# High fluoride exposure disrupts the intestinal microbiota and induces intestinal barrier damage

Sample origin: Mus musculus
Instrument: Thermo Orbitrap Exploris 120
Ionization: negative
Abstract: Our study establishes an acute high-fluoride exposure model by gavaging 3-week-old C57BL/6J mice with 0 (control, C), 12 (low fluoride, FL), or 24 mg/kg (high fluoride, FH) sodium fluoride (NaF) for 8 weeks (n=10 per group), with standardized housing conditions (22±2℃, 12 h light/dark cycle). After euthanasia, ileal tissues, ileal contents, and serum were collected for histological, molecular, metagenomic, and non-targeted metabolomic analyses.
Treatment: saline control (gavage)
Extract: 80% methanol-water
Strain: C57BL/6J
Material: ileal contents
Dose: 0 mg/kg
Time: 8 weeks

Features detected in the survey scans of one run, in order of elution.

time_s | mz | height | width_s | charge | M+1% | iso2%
350 | 263.165 | 1.3e6 | 2 | 1 | 18 | -
350 | 524.335 | 1.5e6 | 3 | 1 | 29 | -
350 | 591.353 | 1.5e6 | 3 | 1 | 39 | -
350 | 313.238 | 5.6e5 | 2 | 1 | 19 | -
350 | 464.279 | 6.3e5 | 2 | - | - | -
350 | 407.279 | 1.2e6 | 12 | - | - | -
351 | 731.400 | 9.2e5 | 2 | 1 | 47 | -
351 | 509.347 | 8.2e5 | 3 | 1 | 37 | -
351 | 463.342 | 7.7e5 | 3 | 1 | 34 | -
351 | 98.939 | 1.9e6 | 4 | - | - | -
351 | 457.211 | 1.1e6 | 2 | 1 | 29 | 11
351 | 526.351 | 9.4e5 | 4 | 1 | 22 | -
352 | 553.227 | 5.9e5 | 2 | 1 | 42 | -
352 | 499.306 | 2.5e6 | 2 | 1 | 35 | -
352 | 289.180 | 1.3e6 | 2 | 1 | 26 | -
352 | 593.369 | 1.5e6 | 3 | 1 | 42 | 8
352 | 358.238 | 7.6e5 | 2 | 1 | 25 | -
352 | 100.936 | 4.9e5 | 1 | - | - | -
353 | 101.934 | 4.3e6 | 2 | - | - | -
353 | 117.928 | 3.0e6 | 5 | - | - | -
353 | 303.196 | 8.8e5 | 2 | 1 | 23 | -
353 | 507.369 | 8.4e5 | 3 | 1 | 25 | -
353 | 459.295 | 7.2e5 | 3 | 1 | 31 | -
353 | 328.249 | 5.6e5 | 3 | 1 | 23 | -
353 | 432.275 | 8.2e5 | 2 | 1 | 36 | -
353 | 553.208 | 5.3e5 | 2 | 1 | 38 | 20
353 | 417.228 | 1.2e6 | 2 | 1 | 28 | -
353 | 408.274 | 5.2e5 | 2 | 1 | 24 | -
354 | 284.223 | 4.0e6 | 2 | 1 | 17 | -
354 | 101.934 | 4.2e6 | 2 | - | - | -
354 | 91.004 | 1.9e6 | 17 | - | - | -
354 | 465.285 | 1.8e6 | 2 | 1 | 45 | -
354 | 446.290 | 5.5e5 | 2 | 1 | 28 | -
355 | 293.212 | 1.0e6 | 2 | 1 | 27 | -
355 | 731.400 | 7.3e5 | 2 | 1 | 41 | -
355 | 414.264 | 2.0e6 | 2 | 1 | 32 | -
356 | 577.374 | 4.3e6 | 3 | 1 | 39 | -
356 | 98.939 | 2.0e6 | 3 | - | - | -
356 | 314.139 | 9.8e5 | 3 | 1 | 16 | -
356 | 677.298 | 8.3e5 | 2 | 1 | 40 | -
356 | 479.337 | 1.7e6 | 3 | 1 | 34 | 7
356 | 433.332 | 1.3e6 | 2 | 1 | 31 | -
357 | 98.939 | 2.1e6 | 2 | - | - | -
357 | 554.345 | 3.4e6 | 3 | 1 | 29 | 7
357 | 416.280 | 6.7e5 | 3 | 1 | 30 | -
358 | 490.189 | 1.3e6 | 2 | 1 | 34 | -
358 | 193.815 | 9.8e5 | 20 | - | - | -
358 | 679.314 | 8.5e5 | 3 | 1 | 52 | 21
358 | 466.189 | 2.0e6 | 2 | 1 | 33 | 8
358 | 450.268 | 2.3e6 | 3 | - | - | -
358 | 201.802 | 2.0e6 | 20 | - | - | -
358 | 419.291 | 5.8e5 | 2 | 1 | 27 | -
358 | 375.253 | 5.5e5 | 3 | - | - | -
358 | 399.253 | 6.1e5 | 3 | 1 | 24 | -
360 | 190.928 | 9.0e5 | 32 | - | - | -
360 | 577.374 | 4.5e6 | 2 | 1 | 36 | -
360 | 98.939 | 3.2e6 | 2 | - | - | -
360 | 747.564 | 1.2e6 | 47 | - | - | -
360 | 100.936 | 8.9e5 | 2 | - | - | -
360 | 397.204 | 8.6e5 | 4 | 1 | 21 | -
360 | 677.298 | 8.3e5 | 2 | 1 | 54 | -
360 | 192.928 | 5.4e5 | 32 | - | - | -
360 | 265.181 | 5.2e5 | 2 | - | - | -
360 | 116.932 | 5.0e5 | 3 | - | - | -
360 | 457.225 | 3.7e6 | 4 | 1 | 32 | 7
360 | 518.142 | 2.4e6 | 6 | 1 | 25 | 97
360 | 217.854 | 1.0e6 | 32 | - | - | -
360 | 522.136 | 6.2e5 | 5 | 1 | 36 | -
360 | 205.839 | 5.4e5 | 7 | - | - | -
360 | 455.174 | 5.3e5 | 29 | - | - | -
360 | 557.151 | 1.1e6 | 4 | 1 | 45 | 15
361 | 490.296 | 3.8e6 | 2 | 1 | 34 | 7
361 | 117.928 | 3.7e6 | 8 | - | - | -
361 | 528.205 | 6.2e5 | 2 | 1 | 41 | -
361 | 590.221 | 5.8e5 | 2 | 1 | 43 | -
361 | 310.238 | 5.6e5 | 3 | 1 | 24 | -
361 | 194.906 | 5.4e5 | 8 | - | - | -
361 | 748.568 | 5.4e5 | 46 | - | - | -
361 | 403.269 | 5.0e5 | 2 | - | - | -
361 | 441.285 | 2.9e6 | 3 | 1 | 27 | 5
361 | 428.280 | 2.1e6 | 2 | 1 | 30 | -
361 | 432.278 | 1.2e6 | 2 | 1 | 24 | -
361 | 621.364 | 5.5e5 | 2 | 1 | 37 | -
361 | 541.210 | 5.0e5 | 2 | - | - | -
361 | 100.937 | 1.1e6 | 3 | - | - | -
361 | 207.836 | 6.9e5 | 6 | - | - | -
361 | 214.859 | 5.2e5 | 29 | - | - | -
362 | 315.196 | 2.3e6 | 2 | 1 | 24 | -
362 | 369.173 | 1.4e6 | 5 | - | - | -
362 | 236.817 | 6.2e5 | 20 | - | - | -
362 | 537.327 | 6.9e5 | 3 | 1 | 27 | -
362 | 472.042 | 5.5e5 | 2 | 1 | 24 | 108
362 | 436.066 | 5.1e5 | 2 | 1 | 37 | 53
363 | 117.928 | 3.0e6 | 4 | - | - | -
363 | 234.819 | 1.6e6 | 22 | - | - | -
363 | 485.282 | 1.5e6 | 41 | - | - | -
363 | 593.369 | 1.4e6 | 3 | 1 | 37 | 10
364 | 566.220 | 1.2e6 | 2 | 1 | 44 | 13
364 | 637.395 | 7.3e5 | 3 | 1 | 44 | -
364 | 342.264 | 6.7e5 | 3 | 1 | 20 | -
364 | 384.254 | 3.5e6 | 2 | 1 | 26 | 3
364 | 347.171 | 1.5e6 | 2 | 1 | 23 | -
364 | 504.205 | 1.2e6 | 2 | 1 | 38 | -
364 | 323.171 | 7.1e5 | 3 | 1 | 17 | -
364 | 484.179 | 6.7e5 | 2 | 1 | 46 | -
364 | 560.232 | 5.8e5 | 2 | 1 | 35 | -
364 | 542.221 | 2.2e6 | 2 | 1 | 39 | 10
364 | 250.144 | 1.2e6 | 2 | 1 | 14 | -
364 | 478.272 | 8.5e5 | 2 | 1 | 38 | 32
364 | 510.283 | 6.0e5 | 2 | - | - | -
365 | 380.280 | 3.4e6 | 2 | 1 | 27 | 4
365 | 98.939 | 2.8e6 | 3 | - | - | -
365 | 480.205 | 8.7e5 | 2 | 1 | 37 | -
365 | 409.306 | 8.5e5 | 2 | 1 | 21 | -
365 | 295.227 | 2.0e6 | 2 | 1 | 18 | -
365 | 480.309 | 3.0e6 | 3 | 1 | 29 | 5
365 | 453.394 | 5.8e5 | 43 | 1 | 34 | -
366 | 403.285 | 1.1e6 | 2 | - | - | -
366 | 565.229 | 5.9e5 | 33 | - | - | -
366 | 201.859 | 5.0e5 | 16 | - | - | -
367 | 486.286 | 5.0e5 | 34 | - | - | -
367 | 635.379 | 9.4e5 | 2 | 1 | 42 | -
367 | 395.291 | 9.6e5 | 2 | 1 | 21 | -
367 | 392.279 | 8.3e5 | 2 | 1 | 23 | -
367 | 577.373 | 7.3e5 | 4 | 1 | 37 | -
367 | 117.928 | 3.0e6 | 3 | - | - | -
367 | 460.179 | 1.6e6 | 2 | 1 | 41 | -
367 | 299.259 | 1.3e6 | 2 | 1 | 17 | -
368 | 597.271 | 2.1e6 | 3 | 1 | 36 | 8
368 | 429.285 | 1.1e6 | 2 | 1 | 20 | -
368 | 396.230 | 7.2e5 | 2 | 1 | 27 | 32
368 | 200.859 | 1.9e6 | 31 | - | - | -
369 | 568.361 | 3.4e6 | 4 | 1 | 29 | 6
369 | 453.301 | 1.7e6 | 2 | 1 | 31 | -
369 | 499.307 | 1.4e6 | 2 | 1 | 35 | -
369 | 372.230 | 9.1e5 | 2 | 1 | 24 | 31
369 | 579.390 | 6.0e5 | 7 | 1 | 39 | -
369 | 436.179 | 1.6e6 | 2 | 1 | 32 | -
369 | 291.196 | 1.3e6 | 2 | 1 | 23 | -
370 | 342.264 | 7.8e5 | 3 | 1 | 23 | -
371 | 398.269 | 1.3e6 | 2 | 1 | 22 | -
371 | 117.928 | 3.0e6 | 5 | - | - | -
371 | 153.868 | 2.3e6 | 23 | - | - | -
371 | 100.929 | 5.0e5 | 5 | - | - | -
371 | 479.337 | 3.6e6 | 3 | 1 | 23 | 6
371 | 433.331 | 9.1e5 | 3 | 1 | 33 | -
372 | 597.271 | 1.9e6 | 3 | - | - | -
372 | 439.251 | 5.4e5 | 10 | - | - | -
372 | 155.865 | 1.4e6 | 23 | - | - | -
372 | 626.239 | 5.2e5 | 4 | 1 | 33 | 34
373 | 98.939 | 2.9e6 | 3 | - | - | -
373 | 580.234 | 2.9e6 | 4 | 1 | 37 | 9
373 | 468.312 | 1.1e6 | 2 | 1 | 31 | 8
373 | 548.296 | 8.2e5 | 4 | 1 | 25 | -
373 | 607.384 | 2.1e6 | 3 | 1 | 38 | 9
373 | 451.327 | 6.4e5 | 2 | 1 | 19 | -
373 | 400.285 | 5.1e5 | 2 | 1 | 25 | -
373 | 257.212 | 1.2e6 | 3 | 1 | 17 | -
374 | 312.836 | 8.6e5 | 15 | - | - | -
374 | 317.212 | 8.4e5 | 2 | 1 | 22 | -
374 | 406.295 | 6.0e5 | 2 | 1 | 29 | -
375 | 374.269 | 3.0e6 | 2 | 1 | 27 | -
375 | 474.194 | 8.9e5 | 2 | 1 | 26 | -
375 | 100.935 | 9.6e5 | 3 | - | - | -
375 | 402.231 | 8.2e5 | 32 | - | - | -
375 | 100.938 | 5.4e5 | 17 | - | - | -
375 | 437.246 | 1.7e6 | 2 | 1 | 27 | -
376 | 640.291 | 3.8e6 | 6 | 1 | 39 | -
377 | 418.296 | 1.1e6 | 2 | 1 | 31 | -
377 | 450.194 | 9.8e5 | 2 | 1 | 32 | -
377 | 558.332 | 1.9e6 | 6 | 1 | 29 | 32
377 | 668.286 | 2.4e6 | 6 | 1 | 43 | 13
377 | 98.939 | 3.1e6 | 3 | - | - | -
377 | 368.280 | 1.4e6 | 3 | 1 | 28 | -
378 | 117.928 | 3.0e6 | 2 | - | - | -
378 | 651.373 | 9.0e5 | 6 | 1 | 36 | 10
378 | 636.348 | 9.2e5 | 7 | - | - | -
378 | 271.227 | 2.7e6 | 2 | 1 | 19 | -
378 | 362.269 | 8.7e5 | 3 | 1 | 27 | -
379 | 448.285 | 2.0e6 | 2 | 1 | 32 | 6
379 | 430.332 | 5.8e5 | 4 | 1 | 34 | -
380 | 605.294 | 6.2e5 | 6 | - | - | -
380 | 321.220 | 4.9e5 | 2 | - | - | -
380 | 551.307 | 1.1e6 | 7 | - | - | -
380 | 477.342 | 9.2e5 | 3 | 1 | 28 | 24
380 | 716.250 | 6.2e5 | 6 | - | - | -
380 | 458.272 | 2.1e6 | 2 | 1 | 32 | -
380 | 424.285 | 9.2e5 | 2 | 1 | 28 | -
381 | 721.325 | 1.5e6 | 3 | 1 | 50 | 19
381 | 739.335 | 8.4e5 | 2 | 1 | 45 | -
381 | 558.198 | 7.7e5 | 2 | 1 | 47 | 13
381 | 414.300 | 7.9e5 | 2 | 1 | 30 | -
381 | 715.248 | 1.1e6 | 6 | - | - | -
382 | 98.939 | 3.7e6 | 5 | - | - | -
382 | 420.116 | 6.6e5 | 2 | 1 | 27 | 34
382 | 401.142 | 3.2e6 | 3 | 1 | 29 | 6
382 | 100.929 | 5.3e5 | 4 | - | - | -
382 | 443.301 | 4.0e6 | 2 | - | - | -
382 | 543.226 | 7.8e5 | 2 | 1 | 56 | 21
383 | 444.310 | 2.2e6 | 3 | 1 | 28 | 6
383 | 356.186 | 1.7e6 | 3 | 1 | 27 | -
383 | 626.536 | 6.4e5 | 15 | - | - | -
383 | 312.254 | 9.3e5 | 2 | 1 | 18 | -
385 | 424.285 | 6.3e5 | 2 | 1 | 34 | -
385 | 426.301 | 1.8e6 | 2 | 1 | 34 | 4
385 | 862.660 | 8.5e5 | 35 | - | - | -
385 | 570.175 | 6.6e5 | 3 | 1 | 52 | 34
385 | 526.226 | 5.1e5 | 2 | 1 | 51 | -
385 | 117.928 | 2.8e6 | 3 | - | - | -
385 | 534.198 | 1.9e6 | 2 | 1 | 44 | 13
385 | 470.249 | 5.9e5 | 2 | 1 | 24 | 30
386 | 621.436 | 2.7e6 | 7 | 1 | 40 | -
386 | 382.295 | 9.6e5 | 2 | 1 | 26 | -
386 | 451.272 | 8.5e5 | 5 | 1 | 37 | -
386 | 377.142 | 1.1e6 | 4 | 1 | 29 | -
386 | 611.408 | 8.4e5 | 7 | 1 | 43 | 35
386 | 497.276 | 7.0e5 | 4 | 1 | 33 | 15
386 | 785.391 | 6.2e5 | 4 | 1 | 46 | 46
386 | 297.243 | 5.1e5 | 3 | 1 | 26 | -
388 | 98.939 | 3.6e6 | 4 | - | - | -
388 | 510.198 | 2.5e6 | 2 | 1 | 39 | 12
388 | 446.249 | 8.2e5 | 2 | 1 | 23 | 36
388 | 546.174 | 6.1e5 | 2 | - | - | -
388 | 197.808 | 4.4e6 | 21 | - | - | -
388 | 351.202 | 3.1e6 | 2 | 1 | 21 | 7
388 | 195.811 | 3.6e6 | 20 | - | - | -
388 | 199.805 | 2.2e6 | 20 | - | - | -
388 | 112.985 | 1.5e6 | 58 | - | - | -
388 | 317.197 | 6.4e5 | 2 | 1 | 19 | -
388 | 353.173 | 5.9e5 | 2 | 1 | 30 | 49
389 | 117.928 | 3.0e6 | 2 | - | - | -
389 | 102.938 | 5.0e5 | 35 | - | - | -
389 | 98.939 | 3.8e6 | 3 | - | - | -
389 | 847.665 | 6.9e5 | 3 | 1 | 62 | 17
389 | 100.929 | 5.5e5 | 11 | - | - | -
389 | 543.462 | 3.0e6 | 2 | 1 | 37 | 9
389 | 608.374 | 2.1e6 | 3 | 1 | 60 | 15
389 | 339.214 | 2.0e6 | 3 | 1 | 18 | -
389 | 412.156 | 5.3e5 | 3 | - | - | -
389 | 411.145 | 5.3e5 | 3 | - | - | -
390 | 307.204 | 1.3e6 | 2 | 1 | 16 | 34
390 | 565.444 | 5.0e5 | 2 | 1 | 39 | -
390 | 623.416 | 7.9e5 | 3 | 1 | 45 | -
390 | 338.269 | 1.8e6 | 3 | 1 | 27 | -
390 | 234.819 | 1.3e6 | 10 | - | - | -
390 | 502.226 | 1.1e6 | 2 | 1 | 41 | 7
390 | 438.277 | 5.7e5 | 2 | 1 | 34 | 24
391 | 574.226 | 2.7e6 | 2 | 1 | 43 | 14
391 | 473.326 | 1.2e6 | 3 | 1 | 29 | -
391 | 285.243 | 2.3e6 | 3 | 1 | 19 | -
391 | 510.277 | 8.9e5 | 2 | 1 | 41 | 38
392 | 400.285 | 1.3e6 | 3 | 1 | 34 | -
393 | 117.928 | 4.5e6 | 4 | - | - | -
393 | 100.929 | 8.9e5 | 3 | - | - | -
393 | 102.938 | 5.6e5 | 2 | - | - | -
393 | 440.316 | 4.2e6 | 2 | 1 | 29 | 5
393 | 102.932 | 3.2e6 | 12 | - | - | -
393 | 478.226 | 2.0e6 | 2 | 1 | 30 | 9
393 | 540.241 | 1.9e6 | 2 | 1 | 41 | 15
393 | 446.131 | 1.9e6 | 3 | 1 | 29 | 27
393 | 132.900 | 1.7e6 | 18 | - | - | -
393 | 425.163 | 1.7e6 | 2 | 1 | 19 | -
393 | 476.292 | 1.1e6 | 2 | - | - | -
393 | 414.277 | 9.0e5 | 2 | 1 | 25 | 27
393 | 100.930 | 6.9e5 | 4 | - | - | -
393 | 738.395 | 5.9e5 | 3 | 1 | 61 | -
394 | 135.895 | 3.7e6 | 19 | 1 | 5 | 34
394 | 488.074 | 2.1e6 | 3 | 1 | 26 | 82
394 | 620.481 | 7.9e5 | 3 | - | - | -
394 | 492.067 | 5.9e5 | 3 | 1 | 30 | -
394 | 475.163 | 5.0e5 | 4 | 1 | 30 | 41
394 | 603.353 | 5.0e5 | 3 | 1 | 38 | -
395 | 321.219 | 8.6e5 | 21 | 1 | 20 | -
395 | 155.865 | 9.2e5 | 10 | - | - | -
396 | 153.868 | 1.2e6 | 11 | - | - | -
396 | 319.227 | 5.7e5 | 3 | 1 | 23 | -
397 | 550.226 | 3.9e6 | 2 | 1 | 42 | 13
397 | 486.277 | 1.3e6 | 2 | 1 | 31 | 25
397 | 518.288 | 5.8e5 | 3 | 1 | 28 | -
397 | 436.288 | 5.6e5 | 2 | - | - | -
397 | 117.928 | 2.4e6 | 3 | - | - | -
398 | 339.232 | 3.7e6 | 2 | 1 | 27 | 3
398 | 579.389 | 1.7e6 | 3 | 1 | 36 | 8
399 | 328.293 | 1.3e6 | 6 | 1 | 13 | -
399 | 352.285 | 8.5e5 | 3 | 1 | 26 | -
399 | 100.929 | 5.9e5 | 2 | - | - | -
400 | 98.939 | 4.3e6 | 3 | - | - | -
400 | 587.142 | 6.4e5 | 2 | 1 | 37 | 73
400 | 494.288 | 1.2e6 | 3 | 1 | 30 | -
400 | 489.296 | 9.7e5 | 2 | - | - | -
400 | 750.528 | 5.2e5 | 9 | 1 | 48 | -
401 | 462.277 | 4.1e6 | 3 | 1 | 24 | 27
401 | 516.241 | 2.2e6 | 3 | 1 | 37 | 10
401 | 452.292 | 1.4e6 | 3 | - | - | -
401 | 853.608 | 1.3e6 | 2 | 1 | 46 | 23
401 | 843.623 | 4.9e5 | 3 | 1 | 67 | -
401 | 427.215 | 1.3e6 | 2 | 1 | 32 | -
401 | 100.929 | 1.3e6 | 3 | - | - | -
401 | 353.142 | 1.3e6 | 3 | 1 | 25 | -
401 | 524.231 | 7.4e5 | 2 | 1 | 27 | -
401 | 454.289 | 6.7e5 | 4 | 1 | 27 | -
401 | 401.163 | 3.8e6 | 2 | 1 | 23 | -
401 | 464.074 | 2.3e6 | 3 | 1 | 21 | 72
401 | 760.557 | 2.0e6 | 7 | - | - | -
401 | 630.509 | 1.2e6 | 12 | 1 | 41 | -
401 | 616.205 | 1.2e6 | 4 | 1 | 36 | 87
401 | 102.938 | 9.3e5 | 2 | - | - | -
401 | 468.067 | 6.5e5 | 3 | 1 | 21 | -
401 | 655.197 | 5.6e5 | 3 | 1 | 47 | -
401 | 400.350 | 5.5e5 | 3 | - | - | -
402 | 303.232 | 3.3e6 | 3 | 1 | 22 | -
402 | 422.131 | 2.3e6 | 3 | 1 | 39 | 35
402 | 118.927 | 1.6e6 | 3 | - | - | -
402 | 690.392 | 1.2e6 | 2 | 1 | 53 | 18
402 | 602.445 | 1.1e6 | 3 | - | - | -
402 | 702.439 | 8.7e5 | 3 | - | - | -
402 | 165.019 | 7.6e5 | 3 | - | - | -
402 | 397.368 | 5.8e5 | 13 | 1 | 30 | -
402 | 593.405 | 5.4e5 | 3 | 1 | 42 | -
402 | 130.929 | 5.3e5 | 3 | - | - | -
402 | 116.921 | 3.0e6 | 5 | - | - | -
402 | 761.560 | 9.3e5 | 8 | - | - | -
402 | 451.163 | 6.2e5 | 4 | - | - | -
403 | 492.241 | 1.9e6 | 2 | 1 | 41 | 6
403 | 428.292 | 1.4e6 | 2 | 1 | 24 | 31
405 | 878.492 | 9.0e5 | 4 | 1 | 64 | 27
405 | 386.273 | 5.4e5 | 2 | 1 | 19 | -
405 | 850.497 | 2.0e6 | 5 | 1 | 57 | 22
406 | 407.264 | 5.2e5 | 3 | - | - | -
406 | 244.848 | 5.5e5 | 15 | - | - | -
407 | 116.921 | 2.6e6 | 2 | - | - | -
407 | 768.538 | 2.0e6 | 9 | 1 | 49 | 43
407 | 554.336 | 9.2e5 | 10 | 1 | 44 | 20
407 | 444.105 | 1.4e6 | 2 | 1 | 20 | 88
407 | 402.162 | 2.0e6 | 3 | - | - | -
407 | 429.173 | 6.8e5 | 3 | - | - | -
407 | 650.457 | 6.7e5 | 2 | 1 | 46 | -
408 | 672.450 | 1.9e6 | 6 | 1 | 54 | -
408 | 846.555 | 1.0e6 | 6 | 1 | 53 | -
408 | 702.440 | 6.1e5 | 3 | 1 | 46 | -
408 | 590.492 | 2.1e6 | 6 | - | - | -
408 | 99.926 | 2.0e6 | 8 | - | - | -
408 | 128.928 | 1.5e6 | 9 | - | - | -
408 | 732.563 | 9.3e5 | 3 | 1 | 36 | -
408 | 618.202 | 8.5e5 | 5 | - | - | -
408 | 86.508 | 5.8e5 | 4 | - | - | -
408 | 571.257 | 5.0e5 | 2 | - | - | -
408 | 528.319 | 3.0e6 | 5 | - | - | -
408 | 471.332 | 1.5e6 | 2 | 1 | 33 | -
408 | 165.019 | 1.5e6 | 4 | - | - | -
408 | 473.282 | 1.3e6 | 8 | - | - | -
408 | 646.426 | 9.8e5 | 3 | 1 | 52 | -
408 | 728.639 | 9.2e5 | 3 | 1 | 47 | -
408 | 397.368 | 8.8e5 | 3 | 1 | 27 | -
408 | 865.501 | 8.2e5 | 10 | 1 | 65 | 30
408 | 890.687 | 8.2e5 | 7 | - | - | -
408 | 557.456 | 8.1e5 | 3 | - | - | -
408 | 525.324 | 6.7e5 | 3 | - | - | -
408 | 567.262 | 6.6e5 | 3 | - | - | -
408 | 385.167 | 6.4e5 | 2 | 1 | 32 | -
409 | 381.194 | 4.0e6 | 3 | 1 | 19 | -
409 | 231.931 | 3.4e6 | 4 | - | - | -
409 | 118.927 | 3.0e6 | 4 | - | - | -
409 | 353.305 | 2.6e6 | 3 | 1 | 33 | -
409 | 271.227 | 1.8e6 | 3 | 1 | 20 | -
409 | 608.525 | 1.3e6 | 6 | 1 | 49 | -
409 | 513.288 | 1.3e6 | 4 | - | - | -
409 | 700.607 | 1.1e6 | 3 | - | - | -
409 | 426.300 | 1.1e6 | 3 | 1 | 36 | -
409 | 474.362 | 1.0e6 | 3 | 1 | 33 | -
409 | 715.514 | 9.8e5 | 10 | 1 | 72 | -
409 | 230.053 | 9.6e5 | 4 | - | - | -
409 | 609.276 | 9.0e5 | 4 | 1 | 53 | 28
409 | 628.551 | 7.5e5 | 3 | - | - | -
409 | 479.277 | 7.3e5 | 3 | - | - | -
409 | 446.327 | 6.8e5 | 2 | 1 | 41 | -
409 | 630.477 | 6.0e5 | 3 | 1 | 35 | -
409 | 112.955 | 5.3e5 | 4 | - | - | -
409 | 524.299 | 5.1e5 | 3 | - | - | -
409 | 602.445 | 3.6e6 | 3 | 1 | 34 | -
409 | 888.676 | 2.3e6 | 7 | 1 | 59 | -
409 | 339.199 | 2.1e6 | 4 | - | - | -
409 | 411.383 | 1.9e6 | 3 | 1 | 37 | -
409 | 616.205 | 1.2e6 | 4 | 1 | 48 | -
409 | 402.231 | 1.1e6 | 3 | 1 | 28 | -
409 | 726.624 | 1.1e6 | 4 | 1 | 40 | -
409 | 557.298 | 1.0e6 | 3 | 1 | 41 | -
409 | 574.450 | 9.8e5 | 3 | 1 | 37 | -
409 | 194.905 | 8.8e5 | 3 | - | - | -
409 | 187.047 | 8.4e5 | 3 | - | - | -
409 | 297.152 | 7.5e5 | 4 | - | - | -
409 | 642.394 | 7.2e5 | 3 | - | - | -
409 | 479.319 | 6.0e5 | 2 | - | - | -
409 | 539.144 | 5.5e5 | 3 | - | - | -
409 | 427.159 | 5.1e5 | 6 | - | - | -
409 | 408.220 | 5.0e5 | 3 | - | - | -
409 | 399.347 | 4.3e6 | 3 | 1 | 26 | -
409 | 529.314 | 3.4e6 | 6 | 1 | 37 | -
409 | 588.466 | 2.8e6 | 3 | 1 | 35 | -
409 | 279.232 | 1.4e6 | 3 | 1 | 16 | -
